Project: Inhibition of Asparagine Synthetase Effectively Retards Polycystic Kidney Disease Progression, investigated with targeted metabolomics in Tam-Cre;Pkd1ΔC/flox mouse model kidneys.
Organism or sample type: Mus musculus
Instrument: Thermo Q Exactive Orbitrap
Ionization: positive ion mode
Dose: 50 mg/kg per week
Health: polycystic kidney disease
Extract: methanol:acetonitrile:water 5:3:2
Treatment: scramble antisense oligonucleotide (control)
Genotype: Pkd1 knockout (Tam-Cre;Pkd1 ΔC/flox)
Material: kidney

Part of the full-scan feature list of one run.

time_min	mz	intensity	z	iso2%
1.80	188.092	1.0e5	-	-
1.80	186.058	8.7e4	-	-
1.80	173.117	7.2e4	-	-
1.80	336.192	5.9e4	-	-
1.81	233.095	1.1e6	1	-
1.81	481.262	6.5e5	-	-
1.81	459.280	5.9e5	-	-
1.81	279.170	5.3e5	-	-
1.81	158.081	5.1e5	-	-
1.81	302.196	2.4e5	-	-
1.81	497.134	2.4e5	-	-
1.81	238.144	2.2e5	-	-
1.81	490.286	1.9e5	-	-
1.81	475.847	1.3e5	-	-
1.81	258.170	1.2e5	-	-
1.81	479.817	1.2e5	-	-
1.81	345.153	1.2e5	-	-
1.81	269.138	1.1e5	-	-
1.81	477.845	1.0e5	-	-
1.81	346.223	1.0e5	-	-
1.81	560.328	9.9e4	-	-
1.81	202.107	9.1e4	-	-
1.81	520.844	8.0e4	-	-
1.81	714.894	6.0e4	-	-
1.81	564.359	1.5e6	1	-
1.81	343.136	1.1e6	-	-
1.81	309.144	9.2e5	1	-
1.81	127.112	8.8e5	-	-
1.81	177.106	8.0e5	-	-
1.81	276.126	7.2e5	-	-
1.81	547.333	5.6e5	-	-
1.81	569.314	5.6e5	-	-
1.81	525.288	5.5e5	-	-
1.81	503.306	5.5e5	1	-
1.81	374.228	2.6e5	-	-
1.81	181.061	2.1e5	-	-
1.81	263.103	1.7e5	-	-
1.81	240.159	1.7e5	-	-
1.81	122.027	1.7e5	-	-
1.81	318.181	1.2e5	-	-
1.81	237.160	1.0e5	-	-
1.81	257.099	8.4e4	-	-
1.82	652.412	1.1e6	1	-
1.82	613.341	4.8e5	1	-
1.82	591.359	4.3e5	-	-
1.82	326.709	3.2e5	-	-
1.82	276.114	2.4e5	-	-
1.82	218.139	2.0e5	-	-
1.82	90.008	1.4e5	-	-
1.82	232.118	8.9e4	-	-
1.82	112.518	6.2e4	-	-
1.82	370.735	8.2e5	-	-
1.82	340.209	7.7e5	2	-
1.82	357.236	7.6e5	2	-
1.82	362.222	7.6e5	-	-
1.82	348.722	6.6e5	2	-
1.82	318.196	6.0e5	2	-
1.82	304.212	5.9e5	-	-
1.82	359.713	5.6e5	2	-
1.82	696.438	5.6e5	-	-
1.82	351.200	3.9e5	-	-
1.82	275.106	2.9e5	-	-
1.82	478.185	2.0e5	-	-
1.82	376.223	1.9e5	-	-
1.82	195.088	1.7e5	-	-
1.82	480.201	1.5e5	-	-
1.82	258.116	1.2e5	-	-
1.82	282.910	9.2e4	-	-
1.82	157.086	8.0e4	-	-
1.83	225.160	1.0e6	1	-
1.83	423.275	1.0e6	-	-
1.83	379.249	9.7e5	-	-
1.83	401.262	9.5e5	2	-
1.83	215.125	8.2e5	-	-
1.83	392.749	8.2e5	2	-
1.83	384.235	6.5e5	-	-
1.83	403.739	6.4e5	-	-
1.83	414.762	6.2e5	-	-
1.83	381.726	6.1e5	-	-
1.83	406.248	5.6e5	2	-
1.83	425.753	5.0e5	-	-
1.83	447.766	4.2e5	-	-
1.83	102.034	3.6e5	-	-
1.83	99.014	2.7e5	-	-
1.83	171.138	2.0e5	-	-
1.83	162.055	1.4e5	-	-
1.83	189.149	1.2e5	-	-
1.83	231.123	1.1e5	-	-
1.83	778.411	1.1e5	-	-
1.83	203.110	8.7e5	-	-
1.83	445.288	8.0e5	-	-
1.83	467.301	5.7e5	-	-
1.83	436.775	5.3e5	-	-
1.83	489.314	4.9e5	-	-
1.83	428.261	4.9e5	-	-
1.83	458.788	4.2e5	2	-
1.83	259.202	3.9e5	-	-
1.83	450.274	3.6e5	2	-
1.83	110.522	3.6e5	-	-
1.83	469.779	3.3e5	-	-
1.83	472.287	3.1e5	-	-
1.83	278.142	2.4e5	-	-
1.83	446.195	2.3e5	-	-
1.83	413.214	2.2e5	-	-
1.83	459.257	2.2e5	-	-
1.83	878.651	2.1e5	-	-
1.83	434.195	1.8e5	-	-
1.83	247.142	1.7e5	-	-
1.83	193.143	1.6e5	-	-
1.83	292.121	1.5e5	-	-
1.83	239.175	1.3e5	-	-
1.83	155.107	1.2e5	-	-
1.83	939.638	1.2e5	-	-
1.83	372.238	1.2e5	-	-
1.83	143.107	9.1e4	-	-
1.83	264.126	9.0e4	-	-
1.83	332.243	8.6e4	-	-
1.84	272.131	7.5e5	-	-
1.84	357.152	6.3e5	-	-
1.84	304.154	4.0e5	-	-
1.84	511.327	3.9e5	2	-
1.84	533.341	3.9e5	2	-
1.84	599.380	3.7e5	-	-
1.84	555.353	3.6e5	-	-
1.84	170.118	3.1e5	-	-
1.84	502.814	3.0e5	2	-
1.84	524.827	2.9e5	-	-
1.84	535.818	2.7e5	-	-
1.84	202.090	2.6e5	-	-
1.84	799.139	2.4e5	-	-
1.84	546.840	2.4e5	-	-
1.84	387.162	2.3e5	-	-
1.84	297.144	2.3e5	-	-
1.84	516.314	2.1e5	-	-
1.84	560.340	2.0e5	-	-
1.84	149.023	1.9e5	-	-
1.84	878.751	1.8e5	-	-
1.84	243.099	1.8e5	-	-
1.84	579.844	1.8e5	-	-
1.84	798.775	1.6e5	-	-
1.84	798.956	1.6e5	-	-
1.84	362.200	1.5e5	-	-
1.84	822.685	1.5e5	-	-
1.84	186.149	1.5e5	-	-
1.84	169.086	1.3e5	-	-
1.84	939.782	1.3e5	-	-
1.84	165.091	1.2e5	-	-
1.84	799.230	1.2e5	-	-
1.84	878.451	1.2e5	2	-
1.84	112.519	1.1e5	-	-
1.84	153.091	8.9e4	-	-
1.84	385.220	1.0e6	1	-
1.84	105.034	8.5e5	-	-
1.84	234.116	6.2e5	-	-
1.84	373.222	4.8e5	-	-
1.84	363.238	4.0e5	-	-
1.84	577.367	3.5e5	-	-
1.84	621.393	3.4e5	-	-
1.84	171.099	3.0e5	-	-
1.84	643.406	2.8e5	-	-
1.84	341.121	2.5e5	-	-
1.84	224.074	2.4e5	-	-
1.84	307.115	2.3e5	-	-
1.84	491.299	2.2e5	-	-
1.84	467.624	2.2e5	-	-
1.84	475.247	2.1e5	-	-
1.84	258.110	2.1e5	-	-
1.84	590.867	2.0e5	-	-
1.84	293.186	2.0e5	-	-
1.84	582.354	1.8e5	-	-
1.84	175.148	1.8e5	-	-
1.84	447.273	1.8e5	-	-
1.84	604.367	1.8e5	-	-
1.84	878.851	1.6e5	-	-
1.84	778.555	1.6e5	-	-
1.84	207.670	1.6e5	-	-
1.84	626.380	1.5e5	-	-
1.84	681.361	1.4e5	-	-
1.84	355.173	1.3e5	-	-
1.84	167.107	1.3e5	-	-
1.84	778.697	1.1e5	-	-
1.84	185.117	8.6e4	-	-
1.84	778.840	7.7e4	-	-
1.84	761.843	5.9e4	-	-
1.84	176.038	1.1e6	-	-
1.84	141.959	1.1e6	-	-
1.84	374.254	8.4e5	1	-
1.84	333.052	7.7e5	-	-
1.84	274.201	7.5e5	-	-
1.84	218.211	7.0e5	-	-
1.84	480.792	6.1e5	-	-
1.84	482.791	5.8e5	-	-
1.84	371.131	5.1e5	-	-
1.84	224.041	5.0e5	-	-
1.84	213.142	4.9e5	-	-
1.84	174.022	4.2e5	-	-
1.84	555.755	4.1e5	-	-
1.84	113.096	3.9e5	-	-
1.84	448.211	3.7e5	-	-
1.84	553.757	3.5e5	-	-
